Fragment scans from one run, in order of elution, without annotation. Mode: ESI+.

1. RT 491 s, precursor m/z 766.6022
<10%: 113.0590, 141.1643, 186.1045, 255.2135, 314.0141, 343.0013, 343.1692, 344.2270, 361.2624, 368.3402, 369.3521, 385.1770, 399.1984, 399.3252, 510.7144, 544.7348, 563.4276, 565.5735, 578.3881, 580.4439, 598.5994, 627.5375, 629.5760, 661.6495, 727.7583, 743.0017, 745.5797, 763.5137, 764.5482, 764.6085. 10-50%: 185.0741, 187.0872, 384.3340, 762.6036, 763.5891. >50%: 184.0755.

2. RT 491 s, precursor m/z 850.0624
10-50%: 86.0954, 125.0014, 161.0161, 189.0449, 242.0442, 264.2509, 297.0736, 297.1318, 299.0575, 303.2162, 305.9589, 305.9917, 311.0810, 343.1070, 348.9774, 371.1021, 391.9457, 418.7596, 451.9383, 461.3678, 478.3127, 500.3405, 543.9449, 551.3348, 619.0089, 693.9435, 706.6810, 713.5114, 788.6551, 806.3943, 808.0005, 809.0059, 829.5004, 832.4694, 848.5001. >50%: 184.0744.

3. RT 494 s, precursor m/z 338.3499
10-50%: 93.0707, 128.0704, 135.1159, 140.0692, 153.1228, 156.1411, 198.1758, 275.9125, 323.3138. >50%: 107.0850, 142.1257, 153.0531, 197.2324, 240.2328, 303.2955, 320.3301, 321.2922.

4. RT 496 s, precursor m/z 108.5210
10-50%: 98.7762. >50%: 99.4620, 99.5515.

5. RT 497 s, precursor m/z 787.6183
<10%: 101.0697, 124.9998, 185.0795, 783.5925. 10-50%: 784.5888, 785.5845. >50%: 184.0742.

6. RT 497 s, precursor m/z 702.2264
<10%: 167.0621, 226.0412, 267.9944, 324.9775, 342.9867, 360.0290, 369.3517, 374.0801, 519.1375, 651.1321. 10-50%: 223.0638, 224.0693, 225.0522, 267.0026, 281.0538, 285.0122, 286.0110, 297.0860, 299.0621, 300.0627, 341.0217, 342.0114, 356.0708, 357.0648, 359.0318, 372.1012, 373.0953, 429.0849, 430.1044, 431.0781, 446.1247, 447.1163. >50%: 184.0776, 355.0700, 371.0985, 445.1182.

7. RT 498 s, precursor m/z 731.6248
<10%: 185.0797, 589.5273, 729.5927. >50%: 184.0742.

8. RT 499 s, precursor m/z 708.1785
<10%: 109.0626, 149.0645, 226.0340, 233.0903, 288.0234, 295.1530, 295.2250, 296.2312, 302.0545, 318.9582, 341.2755, 359.0190, 365.3141, 368.7512, 369.3383, 371.1089, 372.0687, 402.7702, 412.7054, 419.3236, 422.3534, 447.1479, 448.1068, 471.3923, 475.3744, 503.2629, 549.3193, 563.5472, 591.3062, 664.0408, 675.1769. 10-50%: 185.0757, 705.5858, 706.5455, 706.5864. >50%: 184.0730.

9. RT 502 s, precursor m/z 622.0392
10-50%: 117.9680, 172.9797, 180.8753, 227.8857, 228.9736, 241.9409, 246.9195, 252.9339, 268.9508, 270.9273, 271.0042, 287.9434, 288.9376, 289.9598, 291.9455, 302.9920, 309.9546, 310.0311, 316.9582, 331.9381, 331.9589, 349.9538, 350.9413, 351.9701, 371.9476, 391.9836, 392.9732, 393.9685, 411.9685, 413.9720, 434.9505, 455.9848, 475.9842, 477.9894. >50%: 540.0038, 558.0073.

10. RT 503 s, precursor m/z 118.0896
>50%: 76.0424.

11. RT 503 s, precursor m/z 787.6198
<10%: 166.0629, 185.0753, 186.0758, 783.5714, 785.4960. 10-50%: 784.5841, 785.5854, 787.6114. >50%: 184.0737.

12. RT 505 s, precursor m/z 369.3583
<10%: 121.1042. 10-50%: 159.1208, 215.1788, 215.9892, 253.1356, 308.1613, 323.8505, 324.3145, 325.1762, 367.1529, 367.1870, 367.4275. >50%: 147.1196, 205.1946, 217.1932, 244.2062, 264.2726, 267.0016, 278.2870, 287.2786, 333.3582, 351.3412, 367.2935.

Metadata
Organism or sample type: Homo sapiens
Instrument: maXis
Study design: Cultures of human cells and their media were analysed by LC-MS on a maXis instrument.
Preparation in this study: Extraction followed a lab SOP for saliva extraction; LC-MS/MS on a maXis instrument.
Method: maXis
Material: cell culture
Data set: Human cell cultures
Accession: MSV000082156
